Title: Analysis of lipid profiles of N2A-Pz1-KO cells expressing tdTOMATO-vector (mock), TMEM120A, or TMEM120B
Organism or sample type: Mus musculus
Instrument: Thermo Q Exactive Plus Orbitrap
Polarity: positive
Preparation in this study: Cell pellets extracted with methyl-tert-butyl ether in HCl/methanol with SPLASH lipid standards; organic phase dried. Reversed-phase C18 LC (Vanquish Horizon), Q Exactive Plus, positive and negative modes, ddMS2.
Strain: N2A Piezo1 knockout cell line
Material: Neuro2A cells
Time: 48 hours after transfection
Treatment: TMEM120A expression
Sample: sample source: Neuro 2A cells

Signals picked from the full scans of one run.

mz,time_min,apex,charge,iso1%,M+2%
552.2923,8.80,2.2e5,1,33,-
360.3616,8.80,2.0e5,-,-,-
598.3071,8.80,1.2e5,-,-,-
372.3464,8.81,2.4e5,-,-,-
467.2761,8.81,2.4e5,-,-,-
532.2791,8.81,2.4e5,-,-,-
608.2631,8.81,1.2e5,-,-,-
312.3253,8.81,1.0e5,-,-,-
375.2369,8.82,8.6e4,-,-,-
590.4250,8.83,5.6e5,1,35,-
485.2866,8.83,4.7e5,1,26,-
477.2797,8.84,4.9e5,-,-,-
644.4929,8.84,4.6e5,-,-,-
640.3444,8.84,2.6e5,-,-,-
606.3105,8.84,2.5e5,-,-,-
497.3314,8.84,2.3e5,-,-,-
645.2997,8.84,1.7e5,-,-,-
577.3829,8.84,1.4e5,-,-,-
312.2525,8.85,7.4e5,-,-,-
356.3515,8.85,3.3e5,-,-,-
617.3477,8.85,1.4e5,-,-,-
623.3178,8.85,7.5e5,-,-,-
340.2919,8.85,3.0e5,1,12,-
645.4962,8.86,1.7e5,-,-,-
340.2840,8.86,1.2e5,-,-,-
616.3444,8.87,4.3e5,-,-,-
518.3113,8.87,2.6e5,1,14,-
498.2580,8.87,1.3e5,-,-,-
563.2968,8.87,8.7e4,-,-,-
605.3072,8.88,6.0e5,-,-,-
546.3989,8.89,7.2e5,-,-,-
424.3624,8.89,3.9e5,-,-,-
317.2079,8.89,2.5e5,1,23,-
600.4669,8.90,5.0e5,1,37,-
1050.5865,8.90,1.1e5,1,38,-
555.3757,8.90,8.8e4,-,-,-
339.1948,8.90,8.6e4,-,-,-
490.2321,8.90,8.4e4,-,-,-
903.5451,8.91,1.4e5,1,42,-
414.1820,8.91,8.5e4,-,-,-
369.1242,8.91,7.7e5,1,24,-
570.3752,8.91,2.5e5,1,31,-
547.4025,8.92,2.6e5,-,-,-
313.2558,8.92,1.8e5,-,-,-
434.2658,8.92,1.3e5,1,24,-
386.1507,8.92,1.3e5,-,-,-
488.3247,8.92,9.5e4,-,-,-
538.3127,8.93,1.2e5,-,-,-
425.3656,8.93,1.0e5,-,-,-
350.2893,8.93,9.2e4,-,-,-
329.2104,8.94,1.9e5,1,30,-
476.3105,8.94,1.7e5,1,27,-
476.3209,8.94,1.4e5,1,31,-
878.6389,8.94,9.0e4,1,53,-
454.3282,8.95,8.2e5,1,25,-
425.2137,8.95,4.4e5,-,-,-
448.2899,8.95,2.8e5,1,21,-
358.2403,8.95,1.2e5,-,-,-
568.2612,8.95,9.4e4,-,-,-
456.2288,8.96,4.4e5,-,-,-
496.2402,8.96,1.5e5,-,-,-
556.2868,8.96,1.5e5,-,-,-
556.3599,8.96,8.8e4,-,-,-
504.3519,8.97,7.5e5,1,27,5
428.2764,8.97,6.2e5,-,-,-
559.3232,8.97,1.9e5,1,32,-
471.2482,8.97,1.2e5,-,-,-
391.1060,8.97,8.8e4,-,-,-
504.3052,8.97,6.8e5,-,-,-
502.3726,8.97,6.7e5,-,-,-
329.1587,8.97,2.8e5,1,21,-
433.2318,8.97,2.2e5,-,-,-
426.2171,8.97,1.0e5,-,-,-
528.3286,8.98,1.3e5,-,-,-
426.3235,8.98,1.0e5,2,40,-
313.2729,8.99,5.9e5,-,-,-
512.3057,8.99,4.2e5,1,20,-
557.4444,8.99,1.7e5,-,-,-
493.2919,9.00,6.9e5,-,-,-
528.3650,9.00,3.7e5,1,27,-
380.3362,9.00,2.6e5,-,-,-
503.3761,9.00,2.3e5,-,-,-
505.3085,9.00,1.8e5,-,-,-
346.3308,9.01,4.2e5,1,23,-
533.2838,9.01,2.4e5,1,28,-
475.2812,9.01,1.3e5,-,-,-
518.3462,9.01,1.2e5,1,29,-
304.2839,9.02,1.1e5,-,-,-
411.2498,9.03,4.9e5,1,28,-
429.2798,9.03,1.4e5,-,-,-
834.6133,9.03,1.4e5,1,62,-
626.4016,9.03,1.3e5,1,36,-
365.3043,9.04,3.0e5,1,29,-
570.4565,9.04,2.3e5,1,34,-
366.3206,9.04,1.4e5,-,-,-
313.1539,9.04,9.6e4,-,-,-
790.5870,9.04,2.8e5,1,45,-
424.3414,9.04,1.5e5,-,-,-
331.2836,9.05,1.2e5,-,-,-
728.4330,9.05,9.5e4,1,50,-
336.3101,9.06,1.9e5,-,-,-
953.5611,9.06,1.2e5,1,45,-
574.3130,9.07,4.9e5,1,31,-
337.2730,9.07,2.1e5,1,28,-
484.3026,9.07,1.3e5,-,-,-
556.4409,9.08,5.5e5,-,-,-
526.4304,9.08,3.9e5,1,33,11
428.3727,9.08,2.0e5,1,38,-
314.2762,9.08,1.5e5,-,-,-
310.2062,9.08,1.2e5,-,-,-
345.2265,9.08,1.1e5,-,-,-
385.2729,9.08,1.0e5,-,-,-
440.2765,9.08,9.8e4,-,-,-
360.3101,9.08,9.0e4,-,-,-
458.3468,9.09,5.4e5,1,28,-
361.2729,9.09,2.5e5,1,27,-
353.2653,9.09,1.2e5,-,-,-
550.3471,9.09,1.2e5,-,-,-
386.3984,9.10,5.6e5,1,31,-
346.2945,9.10,1.3e5,-,-,-
558.2945,9.10,8.8e4,-,-,-
590.3206,9.10,4.7e5,1,35,-
746.5609,9.10,4.2e5,1,44,-
332.2788,9.10,2.7e5,1,19,-
374.3257,9.10,2.1e5,-,-,-
463.3020,9.10,8.5e4,-,-,-
455.3487,9.11,2.6e5,-,-,-
305.2679,9.11,1.4e5,-,-,-
365.2276,9.11,8.7e4,-,-,-
301.2367,9.12,3.3e5,-,-,-
388.3414,9.12,1.2e5,-,-,-
570.3450,9.12,8.8e4,-,-,-
323.2186,9.13,3.3e5,1,24,-
309.2029,9.14,6.9e5,-,-,-
318.2632,9.14,1.5e5,-,-,-
311.2937,9.14,1.4e5,1,30,-
647.3156,9.14,1.4e5,1,41,-
383.3300,9.15,1.4e5,-,-,-
585.3388,9.16,3.5e5,1,30,-
456.3522,9.16,1.0e5,-,-,-
625.3337,9.17,7.1e5,1,30,-
459.2474,9.17,1.6e5,-,-,-
607.3231,9.17,5.6e5,-,-,-
310.2370,9.17,3.1e5,1,24,-
702.5349,9.18,6.0e5,1,37,12
419.2550,9.18,5.0e5,-,-,-
414.3206,9.18,3.7e5,-,-,-
419.2755,9.18,1.2e5,-,-,-
506.3233,9.18,9.1e4,-,-,-
342.3724,9.19,6.7e5,1,26,-
512.4149,9.19,5.4e5,1,35,-
480.3440,9.19,5.2e5,-,-,-
642.3603,9.19,1.5e5,-,-,-
532.3388,9.19,1.2e5,-,-,-
461.2654,9.19,1.2e5,1,32,-
470.2450,9.20,4.0e5,-,-,-
311.2185,9.20,2.5e5,-,-,-
319.1898,9.20,1.6e5,1,23,-
439.3817,9.20,1.4e5,-,-,-
301.2156,9.20,1.3e5,1,25,-
420.2584,9.21,1.4e5,-,-,-
530.3210,9.22,6.1e5,-,-,-
482.4043,9.22,4.6e5,1,26,17
522.3353,9.22,3.2e5,1,26,-
463.1301,9.22,9.4e4,-,-,-
402.3934,9.22,9.0e4,1,39,-
979.5768,9.23,5.3e5,1,53,21
1003.5769,9.23,5.3e5,1,58,-
444.3676,9.23,4.0e5,1,31,-
550.3130,9.23,3.6e5,1,31,-
608.3266,9.23,2.2e5,-,-,-
469.3921,9.23,1.8e5,-,-,-
328.3203,9.23,1.7e5,1,28,-
1001.5585,9.23,1.4e5,-,-,-
997.6243,9.23,1.4e5,1,86,-
540.2480,9.23,1.2e5,-,-,-
457.2322,9.23,1.2e5,-,-,-
576.3625,9.23,9.9e4,-,-,-
1021.6237,9.23,8.6e4,1,65,-
659.5123,9.23,3.0e5,-,-,-
554.3807,9.23,2.0e5,-,-,-
955.5771,9.23,1.7e5,-,-,-
484.2808,9.23,1.1e5,-,-,-
312.3617,9.24,2.8e5,-,-,-
372.3465,9.24,2.3e5,-,-,-
1025.5590,9.24,1.9e5,1,41,-
1005.5861,9.25,1.0e5,-,-,-
428.3636,9.25,1.0e5,-,-,-
603.4122,9.25,8.9e4,-,-,-
658.5088,9.26,7.7e5,-,-,-
468.3889,9.26,6.0e5,-,-,-
438.3781,9.26,4.6e5,-,-,-
610.3704,9.26,2.2e5,1,23,-
1027.5770,9.26,1.9e5,1,75,-
334.2945,9.26,1.4e5,-,-,-
402.3742,9.27,2.8e5,1,37,-
343.1898,9.27,1.8e5,1,28,-
646.3680,9.27,1.0e5,-,-,-
742.4490,9.27,9.6e4,-,-,-
376.3414,9.28,2.6e5,-,-,-
556.2110,9.28,1.1e5,-,-,-
415.3240,9.28,8.8e4,-,-,-
546.2558,9.29,2.2e5,1,32,-
481.3477,9.29,1.8e5,-,-,-
554.3078,9.29,1.5e5,-,-,-
613.3337,9.29,8.5e4,-,-,-
394.2428,9.29,5.6e5,1,23,-
330.2996,9.29,1.9e5,-,-,-
399.1982,9.29,1.8e5,-,-,-
323.2548,9.29,1.2e5,-,-,-
440.3728,9.29,1.1e5,-,-,-
460.2809,9.29,9.6e4,-,-,-
371.2978,9.29,8.9e4,-,-,-
363.2272,9.29,8.4e4,-,-,-
624.3860,9.30,3.1e5,1,33,-
715.3650,9.30,9.2e4,-,-,-
490.2923,9.31,5.8e5,1,26,-
321.2392,9.32,2.1e5,1,24,-
338.2319,9.32,1.9e5,1,37,-
509.3305,9.32,1.2e5,-,-,-
424.3625,9.33,5.7e5,1,22,-
370.2945,9.33,3.3e5,-,-,-
399.3574,9.33,2.6e5,-,-,-
574.4527,9.34,2.7e5,1,39,-
588.4683,9.34,1.5e5,1,47,-
321.2054,9.34,1.3e5,-,-,-
488.2741,9.34,1.2e5,1,31,-
344.3152,9.34,1.2e5,-,-,-
592.3364,9.36,5.0e5,1,30,-
326.2683,9.36,4.6e5,-,-,-
394.3520,9.37,3.5e5,-,-,-
314.3410,9.37,2.9e5,-,-,-
468.3445,9.37,2.8e5,1,35,-
414.3570,9.37,1.2e5,-,-,-
848.6289,9.37,9.8e4,-,-,-
995.6055,9.38,1.6e5,1,56,-
603.2981,9.38,9.1e4,-,-,-
400.3608,9.38,8.7e4,-,-,-
616.4889,9.38,8.4e4,-,-,-
336.3253,9.39,3.2e5,1,25,-
331.2236,9.39,1.1e5,-,-,-
534.2946,9.40,6.3e5,1,32,10
623.3156,9.40,5.2e5,-,-,-
997.6242,9.40,3.0e5,1,50,-
554.3918,9.40,2.8e5,-,-,-
1019.6057,9.40,2.3e5,1,48,-
1021.6220,9.40,2.2e5,1,51,-
973.6235,9.40,2.1e5,1,57,-
610.2789,9.40,2.0e5,1,43,34
765.9864,9.40,1.7e5,-,-,-
598.3707,9.40,1.4e5,-,-,-
1043.6046,9.40,1.0e5,-,-,-
496.6937,9.40,9.2e4,-,-,-
395.3554,9.40,8.8e4,-,-,-
1013.6524,9.41,7.9e5,1,67,23
999.6380,9.41,2.0e5,1,62,-
778.9945,9.41,1.7e5,2,78,-
377.3254,9.41,9.1e4,-,-,-
699.3702,9.41,8.9e4,-,-,-
632.2609,9.41,8.8e4,-,-,-
618.3598,9.42,2.0e5,-,-,-
521.3305,9.42,9.8e4,-,-,-
1102.6186,9.42,9.4e4,-,-,-
585.3295,9.42,2.6e5,-,-,-
597.4589,9.42,1.8e5,1,40,-
1046.6244,9.42,1.3e5,-,-,-
327.2716,9.42,1.3e5,-,-,-
994.6794,9.42,1.2e5,-,-,-
779.9973,9.43,1.4e5,-,-,-
363.3096,9.43,1.3e5,-,-,-
536.8077,9.43,1.0e5,-,-,-
518.8227,9.43,1.0e5,-,-,-
495.9874,9.43,9.7e4,-,-,-
521.9744,9.43,8.4e4,-,-,-
341.3044,9.44,5.2e5,1,20,-
380.3362,9.44,4.7e5,-,-,-
476.3001,9.44,3.6e5,1,17,-
600.3231,9.44,2.1e5,-,-,-
792.0025,9.44,2.0e5,2,64,-
594.3751,9.44,1.6e5,1,46,-
652.4172,9.44,1.5e5,-,-,-
442.2944,9.44,1.0e5,-,-,-
526.3649,9.44,9.5e4,-,-,-
479.3275,9.44,8.8e4,-,-,-
550.2894,9.45,6.5e5,-,-,-
531.3288,9.45,2.3e5,-,-,-
1045.6205,9.45,2.0e5,-,-,-
372.2161,9.45,2.0e5,1,37,-
471.3072,9.45,1.6e5,-,-,-
663.5214,9.45,1.6e5,1,37,-
1048.6408,9.45,9.1e4,-,-,-
492.3236,9.46,6.6e5,1,31,-
520.3276,9.46,6.3e5,-,-,-
562.4012,9.46,2.7e5,-,-,-
504.3408,9.46,2.4e5,-,-,-
1046.7112,9.46,1.1e5,-,-,-
386.3618,9.46,1.0e5,-,-,-
608.3909,9.47,1.7e5,-,-,-
624.3190,9.47,1.7e5,-,-,-
1049.6545,9.47,1.5e5,-,-,-
610.3341,9.47,1.0e5,-,-,-
565.3124,9.47,9.7e4,-,-,-
677.5367,9.47,9.2e4,-,-,-
548.3507,9.48,7.1e5,1,31,-
576.4162,9.48,3.0e5,1,44,-
470.3830,9.48,2.0e5,-,-,-
551.2922,9.48,1.9e5,-,-,-
355.1896,9.48,1.9e5,-,-,-
531.8295,9.48,1.6e5,-,-,-
350.3258,9.48,3.8e5,1,28,-
478.3276,9.48,2.4e5,-,-,-
649.5058,9.48,1.5e5,-,-,-
563.4039,9.48,1.3e5,-,-,-
381.3396,9.48,1.2e5,-,-,-
505.3461,9.48,1.1e5,-,-,-
543.5089,9.48,8.9e4,-,-,-
450.4148,9.48,8.8e4,-,-,-
464.4301,9.49,9.7e4,-,-,-
548.2951,9.50,5.4e5,-,-,-
588.3435,9.50,2.4e5,-,-,-
555.3957,9.50,9.3e4,-,-,-
531.3167,9.50,8.7e4,-,-,-
430.3884,9.51,7.8e5,-,-,-
333.2992,9.51,2.0e5,-,-,-
650.4017,9.51,1.3e5,-,-,-
540.3286,9.51,1.2e5,-,-,-
580.3599,9.51,1.2e5,-,-,-
400.3778,9.52,3.4e5,-,-,-
476.2749,9.52,3.2e5,-,-,-
724.4743,9.52,1.7e5,1,45,-
344.3516,9.52,1.4e5,-,-,-
463.2817,9.52,9.3e4,-,-,-
472.3622,9.52,8.6e4,-,-,-
440.2788,9.53,4.8e5,-,-,-
398.2319,9.53,3.8e5,-,-,-
556.3231,9.53,2.8e5,-,-,-
420.4039,9.53,1.4e5,-,-,-
1008.6116,9.53,1.3e5,1,55,-
336.2890,9.53,1.2e5,-,-,-
549.2981,9.53,1.0e5,-,-,-
436.2817,9.53,8.4e4,-,-,-
534.3548,9.54,2.6e5,1,32,-
308.2294,9.54,2.0e5,-,-,-
1005.6138,9.54,1.6e5,-,-,-
319.2624,9.54,9.0e4,-,-,-
638.4017,9.54,9.0e4,-,-,-
376.1593,9.55,2.8e5,-,-,-
760.5762,9.55,2.6e5,-,-,-
316.2839,9.55,2.0e5,-,-,-
982.5952,9.55,1.5e5,-,-,-
1080.6340,9.55,1.5e5,-,-,-
620.3908,9.55,1.3e5,-,-,-
474.3952,9.55,1.1e5,-,-,-
721.3908,9.55,8.6e4,-,-,-
431.3919,9.55,2.2e5,-,-,-
634.4068,9.55,2.0e5,1,59,-
441.2820,9.55,1.6e5,-,-,-
477.2780,9.55,8.9e4,-,-,-
456.2982,9.56,1.5e5,-,-,-
399.2354,9.56,1.2e5,-,-,-
576.3289,9.56,1.2e5,-,-,-
933.5924,9.56,1.0e5,-,-,-
438.3937,9.56,8.9e4,-,-,-
975.6392,9.57,4.0e5,1,49,27
627.3504,9.57,2.6e5,1,43,-
1007.6082,9.57,2.2e5,-,-,-
495.3078,9.57,1.6e5,-,-,-
406.3883,9.57,1.5e5,-,-,-
485.5030,9.57,1.1e5,-,-,-
524.3140,9.57,8.5e4,-,-,-
423.2863,9.58,2.2e5,1,31,-
341.2656,9.58,1.8e5,-,-,-
717.5540,9.58,1.5e5,-,-,-
363.2886,9.58,1.4e5,-,-,-
689.4182,9.58,9.3e4,-,-,-
336.3101,9.59,7.0e5,-,-,-
552.3841,9.59,4.2e5,-,-,-
609.3384,9.59,2.3e5,-,-,-
636.2945,9.59,1.8e5,-,-,-
505.3461,9.59,1.6e5,-,-,-
311.2549,9.59,1.2e5,-,-,-
401.3812,9.59,9.3e4,-,-,-
1026.6584,9.60,2.5e5,1,39,-
368.3153,9.60,2.3e5,-,-,-
792.0021,9.60,2.1e5,-,-,-
1024.7299,9.60,1.9e5,1,74,-
804.6030,9.60,1.5e5,-,-,-
1068.7028,9.60,1.1e5,-,-,-
367.3200,9.60,1.1e5,-,-,-
462.2958,9.60,1.1e5,-,-,-
1046.6253,9.60,1.1e5,-,-,-
364.3413,9.60,1.0e5,-,-,-
739.4017,9.60,9.6e4,-,-,-
596.3704,9.60,8.9e4,-,-,-
505.2675,9.60,8.7e4,-,-,-
567.3547,9.60,8.6e4,-,-,-
1050.7457,9.61,7.7e5,1,47,19
528.3915,9.61,6.9e5,-,-,-
513.3185,9.61,4.2e5,-,-,-
716.5504,9.61,3.7e5,-,-,-
